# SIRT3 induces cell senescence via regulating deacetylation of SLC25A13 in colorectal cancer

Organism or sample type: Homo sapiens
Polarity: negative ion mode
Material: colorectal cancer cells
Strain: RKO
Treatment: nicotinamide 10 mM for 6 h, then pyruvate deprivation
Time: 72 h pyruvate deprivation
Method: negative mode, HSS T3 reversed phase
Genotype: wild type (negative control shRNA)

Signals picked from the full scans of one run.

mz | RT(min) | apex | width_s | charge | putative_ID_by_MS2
504.6277 | 0.85 | 2.8e6 | 3 | - |
442.6751 | 0.85 | 2.8e6 | 3 | - |
500.6331 | 0.85 | 2.8e6 | 3 | - |
470.6953 | 0.85 | 2.6e6 | 5 | - |
558.5912 | 0.85 | 2.6e6 | 3 | - |
342.7322 | 0.85 | 2.4e6 | 4 | - |
446.6691 | 0.85 | 2.4e6 | 3 | - |
181.9643 | 0.85 | 2.4e6 | 6 | - |
392.7503 | 0.85 | 2.2e6 | 4 | - |
576.5629 | 0.85 | 2.2e6 | 4 | - |
412.7370 | 0.85 | 2.1e6 | 5 | - |
344.7292 | 0.85 | 2.1e6 | 4 | - |
145.0600 | 0.86 | 9.7e7 | 4 | 1 |
132.0284 | 0.86 | 2.3e7 | 3 | 1 |
203.0189 | 0.86 | 1.1e7 | 4 | - |
330.7998 | 0.86 | 7.1e6 | 6 | - |
272.8415 | 0.86 | 7.1e6 | 11 | - |
270.8444 | 0.86 | 7.0e6 | 13 | - |
131.0443 | 0.86 | 6.2e6 | 5 | - |
328.8028 | 0.86 | 5.7e6 | 6 | - |
388.7585 | 0.86 | 5.6e6 | 5 | - |
173.1027 | 0.86 | 5.3e6 | 3 | - |
176.0079 | 0.86 | 4.7e6 | 4 | - |
386.7614 | 0.86 | 4.2e6 | 4 | - |
260.9780 | 0.86 | 4.1e6 | 4 | - |
332.7969 | 0.86 | 3.7e6 | 6 | - |
390.7554 | 0.86 | 3.4e6 | 5 | - |
205.0160 | 0.86 | 3.2e6 | 4 | - |
262.9750 | 0.86 | 2.7e6 | 4 | - |
318.9364 | 0.86 | 2.6e6 | 3 | - |
274.8385 | 0.86 | 2.4e6 | 13 | - |
189.9872 | 0.86 | 2.4e6 | 6 | - |
320.9333 | 0.86 | 2.2e6 | 3 | - |
215.0313 | 0.87 | 7.4e7 | 4 | 1 |
118.0491 | 0.87 | 2.1e7 | 5 | 1 |
181.0369 | 0.87 | 8.8e6 | 4 | - |
124.0055 | 0.87 | 8.3e6 | 4 | - |
165.0387 | 0.87 | 4.5e6 | 4 | - |
127.0494 | 0.87 | 4.4e6 | 5 | - |
401.8575 | 0.87 | 2.8e6 | 3 | - |
183.0339 | 0.87 | 2.7e6 | 4 | - |
399.8606 | 0.87 | 2.5e6 | 3 | - |
197.9688 | 0.87 | 2.4e6 | 9 | - |
277.0497 | 0.87 | 2.2e6 | 3 | - |
146.0440 | 0.89 | 7.3e8 | 4 | 1 |
204.0029 | 0.89 | 7.7e7 | 4 | 1 |
128.0334 | 0.89 | 6.5e7 | 4 | 1 |
102.0541 | 0.89 | 5.8e7 | 3 | - |
225.9850 | 0.89 | 4.2e7 | 4 | 1 |
315.0797 | 0.89 | 1.8e7 | 3 | - |
283.9438 | 0.89 | 1.5e7 | 3 | - |
168.0260 | 0.89 | 1.4e7 | 4 | 1 |
287.9854 | 0.89 | 1.4e7 | 4 | - |
345.9438 | 0.89 | 1.3e7 | 4 | - |
285.9409 | 0.89 | 9.5e6 | 3 | - |
292.0710 | 0.89 | 8.8e6 | 4 | - |
337.0616 | 0.89 | 8.1e6 | 2 | - |
275.0528 | 0.89 | 7.4e6 | 4 | - |
214.0471 | 0.89 | 6.8e6 | 7 | - |
359.0434 | 0.89 | 6.4e6 | 2 | - |
403.9022 | 0.89 | 6.0e6 | 4 | - |
261.9619 | 0.89 | 5.7e6 | 4 | - |
242.0786 | 0.89 | 5.4e6 | 4 | - |
217.0469 | 0.89 | 5.0e6 | 3 | - |
457.0200 | 0.89 | 4.5e6 | 3 | - |
347.9407 | 0.89 | 4.3e6 | 4 | - |
405.8990 | 0.89 | 3.8e6 | 4 | - |
140.0100 | 0.89 | 3.8e6 | 8 | - |
263.9590 | 0.89 | 3.3e6 | 4 | - |
214.0318 | 0.89 | 3.3e6 | 4 | - |
241.9590 | 0.89 | 3.2e6 | 4 | - |
341.9021 | 0.89 | 3.2e6 | 3 | - |
343.8991 | 0.89 | 3.1e6 | 3 | - |
219.9770 | 0.89 | 2.7e6 | 3 | - |
147.0412 | 0.89 | 2.6e6 | 4 | - |
294.0682 | 0.89 | 2.6e6 | 5 | - |
463.8571 | 0.89 | 2.3e6 | 3 | - |
301.0638 | 0.89 | 2.2e6 | 2 | - |
461.8608 | 0.89 | 2.2e6 | 3 | - |
189.0500 | 0.89 | 2.2e6 | 2 | - |
78.9572 | 0.90 | 6.0e7 | 4 | - |
266.0035 | 0.90 | 5.1e7 | 4 | 1 |
135.0280 | 0.90 | 3.4e7 | 4 | 1 |
245.0419 | 0.90 | 2.2e7 | 5 | 1 |
244.0214 | 0.90 | 1.9e7 | 4 | 1 |
195.0494 | 0.90 | 1.8e7 | 4 | 1 |
187.0362 | 0.90 | 1.3e7 | 3 | - |
212.8853 | 0.90 | 1.2e7 | 8 | - |
385.9620 | 0.90 | 1.0e7 | 4 | - |
300.0476 | 0.90 | 9.4e6 | 6 | 1 |
214.8824 | 0.90 | 9.0e6 | 8 | - |
152.9940 | 0.90 | 6.6e6 | 5 | - |
407.9438 | 0.90 | 5.7e6 | 4 | - |
323.9619 | 0.90 | 4.5e6 | 5 | - |
189.0332 | 0.90 | 4.3e6 | 3 | - |
333.0579 | 0.90 | 4.0e6 | 8 | - |
465.9020 | 0.90 | 3.6e6 | 4 | - |
505.9202 | 0.90 | 3.1e6 | 5 | - |
354.0710 | 0.90 | 3.1e6 | 4 | - |
443.9204 | 0.90 | 3.0e6 | 5 | - |
381.9205 | 0.90 | 2.9e6 | 4 | - |
256.0484 | 0.90 | 2.8e6 | 4 | - |
435.0379 | 0.90 | 2.7e6 | 3 | - |
281.9773 | 0.90 | 2.5e6 | 3 | - |
527.9018 | 0.90 | 2.4e6 | 4 | - |
96.9677 | 0.92 | 1.2e8 | 3 | - |
134.9415 | 0.92 | 1.1e7 | 6 | - |
363.9803 | 0.92 | 6.2e6 | 5 | - |
248.8623 | 0.92 | 3.9e6 | 8 | - |
250.8594 | 0.92 | 3.2e6 | 8 | - |
229.0105 | 0.92 | 2.6e6 | 17 | - |
132.9444 | 0.93 | 3.0e7 | 7 | - |
336.8860 | 0.93 | 1.1e7 | 5 | - |
198.9162 | 0.93 | 5.1e6 | 6 | - |
456.8444 | 0.93 | 3.4e6 | 7 | - |
367.1340 | 0.93 | 3.1e6 | 3 | - |
256.0581 | 0.94 | 1.6e8 | 3 | 1 |
154.9264 | 0.94 | 4.9e7 | 7 | - |
216.9270 | 0.94 | 2.8e7 | 6 | - |
194.9449 | 0.94 | 2.0e7 | 5 | - |
156.9234 | 0.94 | 1.7e7 | 7 | - |
274.8860 | 0.94 | 1.5e7 | 6 | - |
259.0212 | 0.94 | 1.1e7 | 7 | 1 |
171.0046 | 0.94 | 9.6e6 | 16 | - |
314.9041 | 0.94 | 9.4e6 | 5 | - |
176.9342 | 0.94 | 8.6e6 | 5 | - |
332.8444 | 0.94 | 6.6e6 | 8 | - |
394.8441 | 0.94 | 5.6e6 | 7 | - |
277.1029 | 0.94 | 5.2e6 | 4 | - |
289.0318 | 0.94 | 5.2e6 | 7 | - |
276.8829 | 0.94 | 4.9e6 | 8 | - |
334.8413 | 0.94 | 4.6e6 | 8 | - |
434.8624 | 0.94 | 4.1e6 | 7 | - |
390.8028 | 0.94 | 3.2e6 | 8 | - |
392.7998 | 0.94 | 3.2e6 | 9 | - |
252.9039 | 0.94 | 3.0e6 | 5 | - |
356.1184 | 0.94 | 2.8e6 | 3 | - |
136.9157 | 0.94 | 2.5e6 | 6 | - |
257.8099 | 0.94 | 2.3e6 | 16 | - |
259.8069 | 0.94 | 2.2e6 | 6 | - |
452.8026 | 0.94 | 2.2e6 | 7 | - |
185.0205 | 0.96 | 1.7e7 | 4 | 1 |
162.8373 | 0.96 | 1.1e7 | 12 | - |
250.0919 | 0.96 | 9.3e6 | 3 | - |
366.0557 | 0.96 | 9.0e6 | 3 | - |
428.0556 | 0.96 | 5.9e6 | 3 | - |
406.0739 | 0.96 | 4.9e6 | 4 | - |
368.0524 | 0.96 | 2.3e6 | 3 | - |
296.0140 | 0.96 | 2.2e6 | 3 | - |
308.0974 | 0.97 | 7.8e7 | 3 | 1 |
78.9572 | 0.97 | 2.5e7 | 5 | - |
278.0868 | 0.97 | 1.9e7 | 3 | 1 |
176.0547 | 0.97 | 1.6e7 | 3 | 1 |
445.0512 | 0.97 | 1.5e7 | 3 | - |
160.8402 | 0.97 | 1.1e7 | 24 | - |
203.0657 | 0.97 | 6.6e6 | 3 | - |
344.0738 | 0.97 | 5.3e6 | 4 | - |
158.0441 | 0.97 | 5.0e6 | 4 | - |
318.0580 | 0.97 | 4.2e6 | 5 | - |
168.0341 | 0.97 | 3.6e6 | 3 | - |
429.0564 | 0.97 | 2.9e6 | 3 | - |
377.0841 | 0.97 | 2.8e6 | 6 | - |
166.9733 | 0.97 | 2.2e6 | 5 | - |
628.0535 | 0.99 | 4.3e7 | 3 | 1 |
362.0493 | 0.99 | 2.8e7 | 3 | 1 |
421.0037 | 0.99 | 1.8e7 | 3 | 1 |
726.0302 | 0.99 | 1.6e7 | 3 | 1 |
611.1420 | 0.99 | 1.6e7 | 3 | 1 |
130.0603 | 0.99 | 1.4e7 | 3 | - |
88.0385 | 0.99 | 1.2e7 | 3 | - |
166.0371 | 0.99 | 9.7e6 | 3 | - |
210.9998 | 0.99 | 8.4e6 | 3 | - |
686.0121 | 0.99 | 7.6e6 | 3 | 1 |
380.9856 | 0.99 | 7.4e6 | 3 | - |
426.0205 | 0.99 | 6.7e6 | 3 | - |
160.0597 | 0.99 | 4.1e6 | 3 | - |
442.9857 | 0.99 | 3.6e6 | 3 | - |
444.0308 | 0.99 | 3.5e6 | 3 | 1 |
633.1235 | 0.99 | 3.2e6 | 3 | - |
164.8343 | 0.99 | 3.2e6 | 25 | - |
306.0752 | 0.99 | 2.9e6 | 3 | - |
325.0317 | 0.99 | 2.4e6 | 3 | - |
382.9825 | 0.99 | 2.4e6 | 3 | - |
457.0482 | 0.99 | 2.2e6 | 3 | - |
133.0123 | 1.00 | 2.0e8 | 3 | 1 |
748.0120 | 1.00 | 7.9e6 | 3 | - |
94.9232 | 1.01 | 2.4e7 | 12 | - |
115.0018 | 1.01 | 1.4e7 | 5 | 1 |
117.0174 | 1.01 | 2.2e6 | 65 | - |
252.9718 | 1.03 | 1.2e7 | 6 | 1 |
190.9712 | 1.03 | 1.1e7 | 6 | - |
289.0166 | 1.03 | 6.6e6 | 4 | - |
199.0361 | 1.03 | 6.4e6 | 4 | 1 |
204.0029 | 1.03 | 4.9e6 | 10 | - |
212.9533 | 1.03 | 4.1e6 | 5 | - |
274.9539 | 1.03 | 3.9e6 | 4 | - |
372.9304 | 1.03 | 3.2e6 | 5 | - |
192.9683 | 1.03 | 3.2e6 | 4 | - |
230.9897 | 1.03 | 2.5e6 | 5 | - |
78.9572 | 1.04 | 4.2e7 | 5 | - |
154.9264 | 1.04 | 2.9e7 | 10 | - |
134.9415 | 1.04 | 6.3e6 | 9 | - |
128.0334 | 1.04 | 5.5e6 | 3 | - |
314.9041 | 1.04 | 4.3e6 | 11 | - |
214.8824 | 1.04 | 4.1e6 | 12 | - |
266.0036 | 1.04 | 3.9e6 | 12 | - |
274.8860 | 1.06 | 6.5e6 | 12 | - |
212.8853 | 1.06 | 5.5e6 | 12 | - |
96.9677 | 1.09 | 8.5e7 | 5 | - |
78.9572 | 1.09 | 3.6e7 | 10 | - |
184.9840 | 1.09 | 1.2e7 | 16 | 1 |
172.8407 | 1.09 | 2.1e6 | 11 | - |
199.8034 | 1.10 | 3.4e7 | 22 | 1 |
190.0163 | 1.10 | 2.5e6 | 6 | - |
96.9678 | 1.12 | 5.8e7 | 5 | - |
201.8005 | 1.15 | 7.8e6 | 22 | 1 |
197.8064 | 1.16 | 7.0e7 | 21 | 1 |
404.0519 | 1.16 | 3.1e6 | 17 | 1 |
195.8094 | 1.18 | 5.4e7 | 22 | - |
128.0334 | 1.18 | 3.9e6 | 4 | - |
193.8140 | 1.18 | 3.5e6 | 21 | - |
426.0338 | 1.18 | 3.4e6 | 15 | 1 |
96.9677 | 1.19 | 3.8e7 | 8 | - |
128.0334 | 1.24 | 3.8e6 | 5 | - |
96.9582 | 1.32 | 2.8e6 | 13 | - |
289.0165 | 1.34 | 7.2e6 | 8 | 1 |
133.0124 | 1.35 | 6.9e7 | 11 | - |
115.0018 | 1.37 | 4.4e6 | 7 | 1 |
205.8381 | 1.37 | 2.8e6 | 20 | - |
207.8352 | 1.37 | 2.5e6 | 21 | - |
146.0440 | 1.38 | 7.6e6 | 9 | - |
89.0225 | 1.40 | 4.6e7 | 4 | 1 |
322.0432 | 1.40 | 8.0e6 | 9 | 1 |
146.9811 | 1.40 | 2.2e6 | 3 | - |
210.9998 | 1.41 | 3.0e6 | 10 | 1 |
112.9837 | 1.43 | 7.9e7 | 11 | 1 |
338.9872 | 1.43 | 3.7e6 | 36 | 1 |
247.0923 | 1.43 | 3.1e6 | 9 | 1 |
89.0225 | 1.45 | 3.8e8 | 8 | 1 |
128.0334 | 1.45 | 5.0e6 | 17 | - |
146.0440 | 1.46 | 1.2e7 | 8 | - |
146.9812 | 1.49 | 6.4e6 | 10 | 1 |
111.0181 | 1.51 | 9.9e6 | 12 | - |
213.8877 | 1.51 | 4.5e6 | 15 | - |
186.9996 | 1.51 | 3.6e6 | 21 | - |
162.8373 | 1.51 | 3.6e6 | 13 | - |
208.9817 | 1.51 | 2.5e6 | 17 | - |
215.8848 | 1.52 | 3.0e6 | 15 | - |
88.9862 | 1.56 | 1.3e7 | 13 | - |
96.9677 | 1.56 | 1.3e7 | 8 | - |
89.0225 | 1.60 | 5.3e8 | 8 | - |
96.9582 | 1.60 | 4.9e6 | 18 | - |
157.0100 | 1.60 | 4.3e6 | 18 | - |
89.0195 | 1.63 | 4.2e6 | 11 | - |
134.0453 | 1.63 | 2.6e6 | 31 | 1 | C4H8NO4-
201.0365 | 1.65 | 1.7e7 | 19 | 1 |
199.0361 | 1.65 | 6.4e6 | 14 | 1 |
88.9956 | 1.65 | 2.9e6 | 19 | - |
89.0225 | 1.68 | 6.8e8 | 6 | 1 |
90.0258 | 1.68 | 2.1e7 | 18 | - |
231.9662 | 1.68 | 1.1e7 | 15 | 1 |
87.0069 | 1.68 | 7.5e6 | 36 | 1 |
150.0403 | 1.69 | 3.8e7 | 11 | 1 |
111.0181 | 1.69 | 2.3e7 | 9 | - |
240.0725 | 1.69 | 7.3e6 | 9 | 1 |
243.9667 | 1.69 | 3.0e6 | 9 | - |
187.0403 | 1.69 | 2.6e6 | 10 | - |
186.0171 | 1.71 | 4.5e6 | 11 | - |
89.0225 | 1.72 | 5.8e8 | 6 | - |
362.0493 | 1.76 | 6.2e6 | 11 | 1 |
96.9582 | 1.76 | 5.9e6 | 7 | - |
148.0419 | 1.79 | 2.9e6 | 10 | 1 |
90.0259 | 1.80 | 6.1e6 | 13 | - |
111.0181 | 1.82 | 3.2e7 | 8 | 1 |
96.9677 | 1.82 | 7.2e6 | 7 | - |
391.0145 | 1.82 | 2.6e6 | 20 | 1 |
187.0707 | 1.82 | 2.1e6 | 14 | - |
96.9582 | 1.85 | 5.1e6 | 10 | - |
323.0272 | 1.87 | 1.1e8 | 19 | 1 |
426.0207 | 1.87 | 3.1e6 | 38 | 1 |
647.0618 | 1.87 | 2.4e6 | 14 | 1 |
630.1097 | 1.88 | 5.8e6 | 16 | 1 |
243.0609 | 1.93 | 1.5e7 | 19 | 1 | Pseudouridine, C9H12N2O6 [M-H]-
147.0280 | 2.05 | 3.7e6 | 26 | - |
306.0752 | 2.06 | 1.7e8 | 14 | 1 |
328.0570 | 2.06 | 9.6e6 | 21 | 1 |
613.1579 | 2.06 | 7.5e6 | 9 | 1 |
338.0650 | 2.06 | 4.1e6 | 14 | 1 |
635.1398 | 2.06 | 2.8e6 | 11 | 1 |
90.0258 | 2.06 | 2.5e6 | 23 | - |
653.1371 | 2.08 | 6.9e6 | 11 | 1 |
231.0608 | 2.08 | 4.8e6 | 11 | 1 |
272.0877 | 2.08 | 2.3e6 | 13 | 1 |
89.0226 | 2.13 | 7.4e7 | 5 | - |
96.9582 | 2.16 | 4.2e6 | 8 | - |
96.9677 | 2.21 | 4.5e6 | 7 | - |
96.9582 | 2.23 | 3.8e6 | 4 | - |
115.0018 | 2.25 | 2.7e6 | 9 | - |
346.0543 | 2.29 | 8.3e7 | 18 | 1 |
96.9582 | 2.29 | 3.4e6 | 14 | - |
693.1161 | 2.29 | 2.7e6 | 14 | 1 | C20H27N10O14P2-
414.0416 | 2.31 | 2.6e6 | 17 | - | C11H14N5NaO9P-
135.0293 | 2.33 | 1.1e8 | 7 | - |
88.9862 | 2.33 | 1.4e7 | 9 | - |
217.0815 | 2.34 | 2.1e6 | 14 | 1 |
191.0181 | 2.36 | 1.4e7 | 13 | 1 |
96.9677 | 2.38 | 3.9e6 | 7 | - |
92.0235 | 2.39 | 2.7e6 | 10 | - |
136.0327 | 2.41 | 6.8e6 | 11 | - |
112.9837 | 2.44 | 2.6e6 | 5 | - |
288.8757 | 2.46 | 2.8e6 | 21 | 1 |
628.0535 | 2.48 | 8.2e6 | 81 | - |
129.0367 | 2.48 | 3.6e6 | 26 | - |
135.0293 | 2.49 | 1.6e8 | 10 | - |
171.0062 | 2.52 | 3.6e6 | 24 | - |
112.9837 | 2.52 | 2.6e6 | 7 | - |
290.8727 | 2.52 | 2.5e6 | 22 | 1 |
92.0235 | 2.54 | 4.5e6 | 6 | - |
196.0211 | 2.54 | 2.6e6 | 17 | - |
96.9582 | 2.54 | 2.5e6 | 7 | - |
116.9266 | 2.54 | 2.2e6 | 14 | - |
88.9861 | 2.56 | 1.7e7 | 18 | - |
136.0264 | 2.56 | 3.3e6 | 17 | 1 |
135.0293 | 2.57 | 2.1e8 | 7 | 1 |
279.0586 | 2.57 | 2.7e6 | 12 | 1 |
128.0334 | 2.59 | 1.1e8 | 15 | 1 |
264.0726 | 2.61 | 1.4e7 | 13 | 1 |
92.0235 | 2.61 | 4.6e6 | 10 | 1 |
96.9677 | 2.62 | 3.8e6 | 10 | - |
116.9266 | 2.62 | 2.1e6 | 10 | - |
115.0018 | 2.64 | 9.6e6 | 13 | 1 |
160.0597 | 2.64 | 3.6e6 | 15 | - |
288.1189 | 2.67 | 4.9e6 | 16 | 1 |
632.5273 | 2.67 | 2.1e6 | 49 | - |
565.0453 | 2.74 | 3.3e6 | 74 | - | Uridine diphosphate glucose, C15H24N2O17P2 [M-H]-
88.9862 | 2.75 | 1.6e7 | 9 | - |
362.0493 | 2.79 | 5.9e7 | 22 | 1 |
89.0225 | 2.80 | 5.2e7 | 22 | - |
88.9862 | 2.80 | 1.5e7 | 7 | - |
112.9837 | 2.82 | 2.5e6 | 31 | - |
89.0226 | 2.89 | 4.3e7 | 4 | 1 |
347.0383 | 2.92 | 2.6e6 | 30 | 1 |
117.0174 | 3.00 | 5.8e7 | 20 | 1 |
658.9830 | 3.05 | 4.7e6 | 94 | - |
188.0547 | 3.10 | 3.3e6 | 15 | 1 |
606.0722 | 3.12 | 1.6e8 | 86 | 1 |
89.0225 | 3.17 | 4.2e7 | 17 | - |
88.9861 | 3.19 | 1.8e7 | 29 | - |
130.0854 | 3.20 | 2.5e6 | 14 | - |
306.0566 | 3.42 | 1.1e7 | 23 | 1 |
180.0649 | 3.42 | 9.7e6 | 20 | 1 |
89.0225 | 3.43 | 4.1e7 | 25 | - |
130.0491 | 3.45 | 6.9e6 | 25 | - |
111.0181 | 3.45 | 2.8e6 | 6 | - |
96.9677 | 3.48 | 2.4e6 | 9 | - |
116.9266 | 3.51 | 2.2e6 | 16 | - |
112.9837 | 3.55 | 2.7e6 | 38 | - |
111.0181 | 3.56 | 2.7e6 | 5 | - |
88.9862 | 3.68 | 1.6e7 | 7 | - |
111.0181 | 3.70 | 2.8e6 | 8 | - |
96.9677 | 3.71 | 2.3e6 | 10 | - |
116.9266 | 3.73 | 2.2e6 | 19 | - |
89.0226 | 3.75 | 2.9e7 | 5 | - |
111.0180 | 3.76 | 2.9e6 | 4 | - |
88.9862 | 3.78 | 1.7e7 | 16 | - |
111.0180 | 3.83 | 2.8e6 | 7 | - |
147.0644 | 3.83 | 2.6e6 | 25 | 1 |
96.9677 | 3.85 | 2.2e6 | 13 | - |
611.1420 | 3.86 | 5.9e6 | 17 | 1 |
89.0226 | 3.93 | 3.4e7 | 8 | - |
88.9862 | 3.96 | 2.0e7 | 14 | - |
289.0666 | 3.98 | 2.8e7 | 24 | 1 |
279.0377 | 4.00 | 7.6e6 | 26 | 1 |
243.0609 | 4.01 | 4.9e7 | 23 | 1 |
387.9831 | 4.01 | 3.3e6 | 24 | 1 |
403.9021 | 4.01 | 3.1e6 | 22 | 1 |
367.9255 | 4.01 | 2.3e6 | 23 | 1 |
116.9266 | 4.01 | 2.2e6 | 33 | - |
96.9677 | 4.08 | 2.1e6 | 27 | - |
197.8063 | 4.11 | 4.3e6 | 91 | - |
320.0609 | 4.11 | 2.2e6 | 18 | 1 |
195.8093 | 4.13 | 3.2e6 | 93 | 1 |
89.0226 | 4.30 | 2.8e7 | 5 | - |
88.9862 | 4.30 | 1.6e7 | 6 | - |
88.9862 | 4.48 | 1.8e7 | 7 | - |
89.0225 | 4.56 | 3.0e7 | 19 | - |
88.9862 | 4.71 | 2.0e7 | 14 | - |
89.0225 | 5.00 | 2.9e7 | 23 | - |
88.9862 | 5.17 | 2.0e7 | 12 | - |
662.0994 | 5.17 | 4.8e6 | 26 | - |
88.9862 | 5.34 | 1.9e7 | 18 | - |
128.0334 | 5.34 | 4.4e6 | 10 | - |
611.1424 | 5.47 | 5.0e7 | 17 | 1 |
633.1241 | 5.49 | 2.2e6 | 20 | - |
664.0535 | 5.52 | 2.8e6 | 20 | 1 |
88.9862 | 5.54 | 2.3e7 | 7 | 1 |
207.9296 | 5.81 | 8.3e6 | 238 | - |
231.9303 | 5.81 | 6.5e6 | 162 | - |
89.0225 | 6.08 | 2.8e7 | 20 | - |
235.9247 | 6.08 | 9.6e6 | 240 | - |
